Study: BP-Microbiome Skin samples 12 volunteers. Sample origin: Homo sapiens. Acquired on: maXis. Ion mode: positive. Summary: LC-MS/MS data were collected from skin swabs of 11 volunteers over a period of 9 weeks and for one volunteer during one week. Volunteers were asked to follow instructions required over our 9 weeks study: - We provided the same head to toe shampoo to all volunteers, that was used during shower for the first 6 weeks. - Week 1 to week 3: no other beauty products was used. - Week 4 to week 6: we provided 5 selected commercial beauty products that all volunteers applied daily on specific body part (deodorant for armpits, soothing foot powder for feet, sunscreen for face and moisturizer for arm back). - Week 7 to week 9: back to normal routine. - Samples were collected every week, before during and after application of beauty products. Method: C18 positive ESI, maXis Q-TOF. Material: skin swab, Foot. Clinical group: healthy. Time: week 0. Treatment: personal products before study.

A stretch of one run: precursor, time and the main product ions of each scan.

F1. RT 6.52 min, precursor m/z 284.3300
86.105; 110 / 97.071; 158 / 123.078; 123 / 141.167; 136 / 143.915; 125 / 225.232; 136 / 248.972; 132 / 262.047; 127
265.246; 123 / 284.331; 999

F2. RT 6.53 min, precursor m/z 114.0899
94.065; 143 / 114.091; 999

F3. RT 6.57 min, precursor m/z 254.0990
101.060; 310 / 135.037; 386 / 139.007; 326 / 172.095; 999 / 200.101; 304 / 201.097; 337 / 206.926; 282 / 212.952; 353
219.211; 299 / 254.102; 765

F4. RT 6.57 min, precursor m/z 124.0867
84.079; 298 / 89.969; 62 / 95.048; 265 / 100.032; 672 / 102.032; 294 / 105.936; 232 / 124.089; 999

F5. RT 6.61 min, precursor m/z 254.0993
80.946; 299 / 93.069; 357 / 99.079; 261 / 151.976; 236 / 172.096; 772 / 173.097; 275 / 177.155; 236 / 186.109; 217
242.178; 304 / 254.098; 999

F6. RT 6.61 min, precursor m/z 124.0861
123.044; 190 / 123.090; 328 / 124.035; 736 / 124.085; 999

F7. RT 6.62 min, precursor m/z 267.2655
84.088; 567 / 95.082; 504 / 101.056; 999 / 123.120; 459 / 137.133; 549 / 155.977; 504 / 172.109; 504 / 186.109; 468
210.914; 468 / 251.208; 549

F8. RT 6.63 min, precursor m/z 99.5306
87.009; 999 / 91.009; 805 / 97.009; 971 / 97.024; 708 / 98.008; 624

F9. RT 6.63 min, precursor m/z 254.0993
85.101; 288 / 125.093; 297 / 125.135; 339 / 167.915; 240 / 172.096; 410 / 203.078; 297 / 241.937; 278 / 242.175; 264
244.181; 391 / 254.097; 999

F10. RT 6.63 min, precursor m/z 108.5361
88.000; 594 / 89.029; 243 / 96.007; 783 / 98.016; 999

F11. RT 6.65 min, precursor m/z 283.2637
109.104; 685 / 115.079; 695 / 117.094; 714 / 139.111; 771 / 149.131; 999 / 215.157; 695 / 245.030; 685 / 247.254; 723
265.251; 989 / 271.149; 676

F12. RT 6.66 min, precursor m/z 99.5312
87.002; 866 / 88.025; 999 / 97.005; 813 / 97.027; 107

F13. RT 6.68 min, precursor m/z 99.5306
76.933; 671 / 79.015; 742 / 88.002; 714 / 88.019; 814 / 96.012; 985 / 97.029; 928 / 98.006; 999

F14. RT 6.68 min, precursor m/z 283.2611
85.101; 941 / 97.102; 729 / 107.085; 688 / 139.109; 999 / 163.151; 631 / 167.143; 819 / 199.170; 655 / 247.242; 917
265.251; 835 / 283.257; 860

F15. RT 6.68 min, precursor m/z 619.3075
217.126; 307 / 229.146; 365 / 261.038; 293 / 265.162; 312 / 307.891; 298 / 383.819; 288 / 447.029; 283 / 578.134; 298
617.428; 331 / 619.310; 999

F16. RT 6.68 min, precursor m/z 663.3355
177.171; 221 / 184.073; 266 / 193.113; 176 / 402.118; 206 / 411.287; 197 / 523.208; 200 / 543.384; 239 / 583.370; 200
661.106; 200 / 663.332; 999

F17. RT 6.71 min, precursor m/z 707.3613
221.134; 187 / 289.999; 194 / 369.189; 200 / 399.257; 181 / 475.312; 191 / 481.303; 191 / 581.921; 240 / 587.417; 339
678.334; 184 / 707.363; 999

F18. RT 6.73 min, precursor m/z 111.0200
87.002; 468 / 88.023; 595 / 91.093; 285 / 96.009; 444 / 97.007; 333 / 97.029; 999 / 99.010; 444 / 100.014; 428
100.030; 380

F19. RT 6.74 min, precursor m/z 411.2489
181.972; 103 / 213.913; 100 / 268.115; 108 / 312.119; 100 / 313.268; 98 / 315.920; 124 / 319.143; 95 / 369.697; 95
384.134; 107 / 411.249; 999

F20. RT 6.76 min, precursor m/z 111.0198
86.998; 100 / 88.006; 974 / 88.023; 712 / 97.007; 999 / 100.016; 737

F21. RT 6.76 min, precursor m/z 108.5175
87.000; 375 / 97.513; 999 / 98.014; 602 / 98.512; 970 / 99.511; 573 / 100.362; 294

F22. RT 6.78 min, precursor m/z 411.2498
137.150; 400 / 153.132; 422 / 169.100; 400 / 304.079; 392 / 308.163; 385 / 341.236; 414 / 371.177; 392 / 373.310; 400
392.210; 555 / 411.247; 999

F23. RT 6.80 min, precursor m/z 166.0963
80.948; 747 / 106.038; 560 / 124.086; 857 / 125.993; 362 / 129.987; 999 / 130.936; 384

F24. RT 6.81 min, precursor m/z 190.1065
87.054; 517 / 97.099; 610 / 116.004; 542 / 126.967; 474 / 130.083; 999 / 132.886; 500 / 135.116; 415 / 143.053; 432
154.958; 500 / 190.104; 762

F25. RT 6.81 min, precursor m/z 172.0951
90.945; 415 / 112.959; 422 / 126.972; 387 / 128.038; 450 / 130.967; 394 / 131.932; 352 / 139.042; 422 / 148.976; 999
162.030; 436 / 172.092; 619

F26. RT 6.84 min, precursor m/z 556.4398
107.087; 205 / 133.083; 418 / 177.114; 218 / 212.089; 221 / 281.098; 213 / 372.247; 210 / 451.487; 195 / 485.280; 202
539.420; 440 / 556.436; 999

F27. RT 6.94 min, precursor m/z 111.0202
84.945; 519 / 88.023; 921 / 91.027; 934 / 99.016; 999 / 100.016; 818 / 101.008; 895 / 109.017; 610 / 109.033; 726

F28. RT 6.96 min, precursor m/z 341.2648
86.062; 527 / 135.005; 341 / 143.003; 488 / 150.073; 333 / 154.983; 496 / 262.920; 387 / 279.746; 480 / 282.990; 472
300.196; 542 / 341.270; 999

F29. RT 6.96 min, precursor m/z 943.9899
197.078; 586 / 290.978; 393 / 351.249; 455 / 438.333; 427 / 483.315; 462 / 537.242; 420 / 540.370; 420 / 548.785; 517
607.555; 427 / 943.978; 999

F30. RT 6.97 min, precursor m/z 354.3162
95.082; 931 / 107.967; 794 / 111.060; 999 / 137.019; 931 / 167.125; 931 / 241.928; 944 / 306.936; 780 / 313.295; 807
332.313; 794 / 336.344; 890

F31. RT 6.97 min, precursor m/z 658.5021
118.090; 344 / 205.120; 361 / 207.132; 339 / 268.793; 305 / 277.192; 311 / 459.277; 289 / 559.116; 300 / 635.706; 333
642.490; 300 / 658.508; 999

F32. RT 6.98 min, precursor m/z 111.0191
88.023; 999 / 97.011; 711 / 97.026; 567

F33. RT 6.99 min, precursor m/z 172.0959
86.057; 447 / 87.043; 359 / 89.939; 403 / 125.961; 421 / 130.962; 841 / 131.932; 342 / 137.061; 447 / 148.975; 999
155.106; 412 / 172.099; 701

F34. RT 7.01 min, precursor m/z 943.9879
233.011; 271 / 405.201; 287 / 451.326; 345 / 539.128; 266 / 562.723; 271 / 661.525; 276 / 665.340; 330 / 727.398; 313
748.361; 330 / 943.996; 999

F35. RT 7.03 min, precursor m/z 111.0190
79.017; 999 / 88.025; 961 / 97.009; 873 / 97.025; 784 / 98.004; 822 / 98.955; 506 / 99.012; 734 / 100.008; 784
102.032; 670 / 109.036; 734

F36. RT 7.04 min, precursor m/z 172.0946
99.044; 500 / 114.936; 264 / 114.951; 354 / 127.046; 437 / 130.966; 999 / 130.982; 465 / 140.082; 444 / 148.974; 333
154.965; 347 / 172.092; 618

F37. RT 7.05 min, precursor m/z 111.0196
80.928; 706 / 87.002; 813 / 88.004; 653 / 88.025; 879 / 99.014; 852 / 99.996; 413 / 100.010; 573 / 100.034; 999
109.018; 666

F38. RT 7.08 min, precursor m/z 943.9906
143.070; 321 / 321.873; 327 / 427.208; 339 / 437.909; 351 / 457.734; 357 / 580.876; 369 / 618.813; 333 / 781.484; 321
941.639; 321 / 943.991; 999

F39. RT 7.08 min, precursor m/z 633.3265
145.100; 415 / 155.102; 385 / 158.074; 493 / 239.055; 337 / 285.152; 427 / 391.313; 337 / 425.329; 343 / 499.279; 373
513.301; 385 / 633.324; 999

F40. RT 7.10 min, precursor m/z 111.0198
87.009; 877 / 88.028; 742 / 96.010; 688 / 98.008; 877 / 99.015; 985 / 100.010; 985 / 100.030; 702 / 107.011; 945
109.017; 999 / 111.019; 796

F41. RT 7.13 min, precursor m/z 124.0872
107.062; 151 / 124.087; 999

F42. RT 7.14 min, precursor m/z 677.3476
99.080; 203 / 229.143; 211 / 320.231; 214 / 353.990; 240 / 465.250; 218 / 557.408; 298 / 659.435; 283 / 675.438; 236
675.485; 309 / 677.353; 999

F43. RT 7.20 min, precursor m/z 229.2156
82.949; 257 / 89.057; 307 / 97.104; 220 / 103.075; 299 / 117.963; 249 / 141.935; 211 / 150.953; 224 / 153.132; 390
159.128; 261 / 229.213; 999

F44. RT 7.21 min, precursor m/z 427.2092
115.091; 153 / 169.030; 124 / 191.143; 131 / 212.265; 126 / 293.061; 126 / 321.182; 126 / 358.278; 141 / 370.202; 163
425.206; 129 / 427.210; 999

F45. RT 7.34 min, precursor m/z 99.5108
97.007; 999 / 98.008; 982

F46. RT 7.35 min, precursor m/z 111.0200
87.002; 973 / 88.024; 999 / 89.003; 684 / 92.946; 684 / 97.009; 710 / 99.014; 841 / 100.016; 986 / 106.012; 933
108.913; 657 / 109.028; 763

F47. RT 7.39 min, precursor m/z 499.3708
189.117; 999 / 221.158; 922 / 295.264; 907 / 314.198; 968 / 333.191; 891 / 424.244; 861 / 461.135; 876 / 481.657; 938
493.332; 876 / 497.363; 938

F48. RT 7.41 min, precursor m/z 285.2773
101.058; 999 / 103.073; 797 / 107.081; 594 / 111.073; 715 / 112.005; 675 / 135.123; 675 / 236.899; 594 / 244.228; 797
267.267; 769 / 268.230; 635

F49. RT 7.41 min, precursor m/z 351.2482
88.084; 622 / 101.064; 543 / 131.084; 447 / 150.058; 579 / 211.241; 438 / 230.002; 456 / 320.160; 710 / 331.217; 491
331.303; 464 / 351.243; 999

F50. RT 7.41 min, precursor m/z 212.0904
127.151; 401 / 151.942; 496 / 155.181; 102 / 171.086; 464 / 172.971; 472 / 195.991; 260 / 212.093; 999

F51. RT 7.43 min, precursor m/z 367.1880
142.939; 220 / 149.022; 250 / 282.991; 181 / 324.249; 224 / 326.146; 177 / 326.264; 185 / 333.271; 177 / 347.871; 185
365.261; 215 / 367.190; 999

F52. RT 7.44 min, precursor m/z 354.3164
87.043; 698 / 95.022; 590 / 101.040; 566 / 115.058; 746 / 118.077; 698 / 132.993; 662 / 141.992; 638 / 303.297; 578
331.220; 626 / 331.301; 999

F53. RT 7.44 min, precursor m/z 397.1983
142.940; 427 / 149.137; 442 / 158.888; 381 / 159.030; 381 / 179.079; 480 / 188.107; 404 / 283.021; 381 / 368.251; 511
379.314; 366 / 397.202; 999

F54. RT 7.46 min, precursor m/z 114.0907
96.087; 236 / 114.090; 999

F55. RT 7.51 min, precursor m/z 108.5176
98.012; 999 / 106.032; 188 / 107.013; 346

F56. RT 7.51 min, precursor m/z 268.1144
83.045; 739 / 93.069; 718 / 97.103; 666 / 101.060; 697 / 138.148; 749 / 172.096; 645 / 186.108; 812 / 194.131; 603
216.117; 666 / 268.113; 999

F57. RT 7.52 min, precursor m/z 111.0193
90.013; 915 / 91.045; 180 / 97.007; 319 / 97.028; 999 / 100.010; 763 / 101.066; 624 / 109.021; 915 / 111.020; 874

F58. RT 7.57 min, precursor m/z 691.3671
89.061; 69 / 280.861; 58 / 295.239; 62 / 324.883; 66 / 571.419; 140 / 572.416; 90 / 589.334; 60 / 611.406; 89
688.406; 72 / 691.365; 999

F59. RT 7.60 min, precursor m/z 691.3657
107.967; 43 / 226.954; 48 / 239.086; 90 / 270.995; 45 / 567.382; 43 / 571.413; 114 / 572.424; 81 / 611.471; 65
686.467; 46 / 691.369; 999

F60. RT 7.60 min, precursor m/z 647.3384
136.069; 111 / 307.260; 111 / 319.044; 182 / 342.199; 108 / 355.210; 133 / 380.977; 102 / 567.441; 180 / 627.886; 135
644.477; 123 / 647.337; 999

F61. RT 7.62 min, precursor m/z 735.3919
123.062; 108 / 129.957; 115 / 239.141; 99 / 243.117; 94 / 379.273; 123 / 608.030; 100 / 615.444; 185 / 677.464; 102
680.469; 97 / 735.391; 999

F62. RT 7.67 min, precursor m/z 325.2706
113.093; 165 / 125.135; 165 / 158.960; 137 / 173.130; 177 / 184.774; 162 / 219.205; 147 / 243.145; 189 / 250.128; 153
285.283; 250 / 325.269; 999

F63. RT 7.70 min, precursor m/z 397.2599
89.060; 331 / 107.071; 999 / 107.093; 305 / 161.131; 305 / 173.065; 273 / 183.027; 326 / 288.161; 289 / 318.309; 436
372.208; 315 / 374.209; 352

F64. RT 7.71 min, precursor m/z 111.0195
79.008; 230 / 87.005; 999 / 88.002; 796 / 97.009; 945 / 98.004; 715 / 98.961; 540 / 99.013; 959 / 101.012; 729
109.021; 905 / 111.016; 621

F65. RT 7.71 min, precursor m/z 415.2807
108.071; 350 / 135.016; 298 / 155.099; 309 / 187.030; 371 / 195.115; 314 / 289.181; 330 / 317.300; 497 / 318.306; 314
413.324; 816 / 415.277; 999

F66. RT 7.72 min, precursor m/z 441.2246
115.111; 211 / 133.085; 329 / 151.112; 249 / 172.096; 303 / 210.113; 320 / 322.130; 257 / 329.190; 270 / 425.325; 223
431.832; 236 / 441.226; 999

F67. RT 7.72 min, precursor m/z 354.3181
127.093; 500 / 131.091; 540 / 158.968; 451 / 172.099; 572 / 175.153; 701 / 309.078; 443 / 314.300; 596 / 331.303; 999
332.300; 677 / 354.316; 862

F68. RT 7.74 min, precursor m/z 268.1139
100.079; 311 / 101.061; 529 / 111.113; 357 / 135.113; 318 / 167.164; 397 / 172.127; 470 / 184.069; 344 / 186.110; 999
203.135; 357 / 209.123; 397

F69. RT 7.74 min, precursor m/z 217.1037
80.947; 242 / 101.060; 258 / 135.079; 220 / 172.091; 204 / 175.098; 231 / 177.137; 247 / 181.058; 59 / 191.096; 344
217.102; 999

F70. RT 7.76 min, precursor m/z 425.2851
80.949; 166 / 101.058; 140 / 221.135; 175 / 238.066; 146 / 249.114; 143 / 356.436; 157 / 360.222; 157 / 380.217; 192
416.321; 218 / 425.282; 999

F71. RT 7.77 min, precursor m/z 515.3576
254.140; 415 / 320.114; 490 / 336.264; 390 / 368.269; 421 / 388.428; 415 / 433.382; 390 / 491.347; 427 / 512.208; 465
513.432; 390 / 515.361; 999

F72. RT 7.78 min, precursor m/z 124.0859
83.057; 91 / 124.087; 999

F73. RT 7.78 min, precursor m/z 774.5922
117.091; 238 / 177.115; 200 / 423.123; 190 / 469.316; 216 / 485.252; 184 / 580.632; 187 / 638.853; 209 / 655.435; 203
757.549; 257 / 774.586; 999

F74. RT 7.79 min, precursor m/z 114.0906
112.937; 219 / 113.071; 507 / 114.068; 304 / 114.090; 999

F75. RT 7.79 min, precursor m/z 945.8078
135.005; 168 / 324.260; 168 / 357.041; 157 / 645.526; 182 / 661.536; 157 / 674.638; 171 / 735.496; 154 / 943.987; 350
944.041; 253 / 945.804; 999

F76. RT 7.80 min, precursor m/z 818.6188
107.091; 331 / 133.085; 513 / 433.378; 316 / 485.262; 295 / 631.263; 280 / 661.438; 336 / 675.625; 259 / 702.940; 331
789.999; 264 / 818.619; 999

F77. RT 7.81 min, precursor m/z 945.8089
182.895; 166 / 327.222; 166 / 429.270; 155 / 485.248; 200 / 486.038; 189 / 493.358; 164 / 500.217; 219 / 606.545; 178
780.542; 233 / 945.804; 999

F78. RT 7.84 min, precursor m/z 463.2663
106.032; 70 / 143.084; 100 / 241.143; 86 / 327.853; 76 / 368.288; 86 / 383.311; 999 / 384.317; 268 / 385.319; 79
461.242; 89 / 463.265; 190

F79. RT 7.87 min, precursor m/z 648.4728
193.019; 57 / 313.170; 59 / 369.128; 59 / 400.171; 53 / 489.674; 54 / 509.364; 54 / 551.299; 58 / 588.428; 53
636.168; 56 / 648.475; 999

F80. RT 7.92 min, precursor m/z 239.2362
81.069; 527 / 83.088; 397 / 85.100; 571 / 97.096; 385 / 99.046; 391 / 109.099; 677 / 111.113; 422 / 123.115; 428
172.094; 999 / 220.993; 447

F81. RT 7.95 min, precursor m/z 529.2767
89.069; 177 / 151.129; 151 / 153.088; 131 / 195.057; 120 / 240.971; 146 / 276.032; 124 / 352.066; 122 / 357.274; 158
375.133; 134 / 529.279; 999

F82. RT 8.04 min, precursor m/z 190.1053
87.041; 451 / 121.965; 330 / 130.082; 443 / 137.129; 473 / 141.176; 338 / 149.946; 714 / 150.068; 346 / 174.094; 346
183.967; 240 / 190.109; 999

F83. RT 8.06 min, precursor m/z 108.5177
98.013; 671 / 100.509; 999

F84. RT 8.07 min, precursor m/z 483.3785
125.096; 247 / 169.198; 186 / 171.099; 218 / 175.132; 193 / 345.122; 199 / 384.309; 190 / 403.139; 196 / 478.725; 190
481.352; 437 / 483.377; 999

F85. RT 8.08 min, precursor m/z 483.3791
98.091; 188 / 160.989; 136 / 254.100; 152 / 367.202; 146 / 429.893; 212 / 436.380; 167 / 481.350; 214 / 481.375; 204
481.561; 183 / 483.377; 999

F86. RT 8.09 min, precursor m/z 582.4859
81.071; 249 / 107.083; 230 / 203.183; 241 / 249.186; 275 / 256.985; 320 / 298.789; 260 / 314.269; 222 / 568.496; 528
579.933; 249 / 582.485; 999

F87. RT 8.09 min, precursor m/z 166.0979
96.079; 331 / 107.062; 326 / 124.087; 808 / 124.957; 236 / 125.069; 354 / 129.080; 359 / 147.044; 331 / 166.100; 999

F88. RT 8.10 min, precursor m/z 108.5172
80.935; 671 / 89.920; 89 / 98.014; 999 / 100.510; 984

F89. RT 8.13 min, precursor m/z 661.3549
229.152; 106 / 239.083; 145 / 345.210; 128 / 366.950; 118 / 405.299; 98 / 427.390; 100 / 541.401; 187 / 542.406; 104
581.457; 140 / 661.352; 999

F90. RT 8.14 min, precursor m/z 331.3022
111.063; 540 / 113.129; 444 / 129.034; 474 / 140.064; 377 / 143.089; 385 / 241.085; 318 / 272.141; 311 / 276.884; 340
329.232; 740 / 331.298; 999

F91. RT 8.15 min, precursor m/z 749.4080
214.140; 51 / 237.083; 55 / 298.864; 54 / 322.219; 60 / 469.346; 54 / 621.071; 58 / 621.859; 51 / 629.459; 147
747.502; 75 / 749.406; 999

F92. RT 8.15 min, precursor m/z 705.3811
108.087; 66 / 116.077; 74 / 140.073; 68 / 167.113; 64 / 177.047; 73 / 315.193; 64 / 337.103; 66 / 512.784; 68
561.728; 65 / 705.383; 999

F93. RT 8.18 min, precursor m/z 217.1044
80.947; 175 / 133.928; 179 / 150.087; 183 / 158.067; 148 / 176.952; 175 / 183.102; 214 / 184.102; 159 / 199.112; 233
201.089; 307 / 217.104; 999

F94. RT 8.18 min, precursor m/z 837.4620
173.156; 95 / 232.004; 98 / 382.449; 134 / 393.195; 119 / 439.808; 97 / 717.514; 211 / 736.528; 135 / 737.513; 163
833.935; 98 / 837.459; 999

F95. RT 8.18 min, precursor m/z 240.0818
87.040; 525 / 90.977; 568 / 95.084; 698 / 133.049; 396 / 141.093; 603 / 151.971; 396 / 158.084; 551 / 172.100; 999
207.041; 560 / 223.111; 465

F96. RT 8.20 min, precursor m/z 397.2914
133.097; 730 / 176.013; 763 / 199.006; 999 / 201.168; 707 / 254.093; 696 / 256.080; 662 / 275.140; 730 / 314.173; 674
333.177; 774 / 339.202; 674

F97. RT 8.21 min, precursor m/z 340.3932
102.062; 240 / 135.009; 161 / 168.142; 185 / 202.858; 169 / 280.002; 161 / 299.157; 161 / 301.140; 157 / 301.206; 153
309.700; 177 / 340.394; 999

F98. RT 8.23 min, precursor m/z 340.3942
97.101; 233 / 155.131; 257 / 181.117; 233 / 211.079; 197 / 225.081; 146 / 288.083; 154 / 294.124; 265 / 319.066; 158
319.218; 197 / 340.395; 999

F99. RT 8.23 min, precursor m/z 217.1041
87.043; 166 / 90.977; 188 / 133.928; 110 / 134.929; 210 / 158.076; 213 / 199.146; 157 / 201.086; 269 / 217.102; 999

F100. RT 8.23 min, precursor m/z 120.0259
101.952; 999 / 102.948; 833 / 111.021; 757
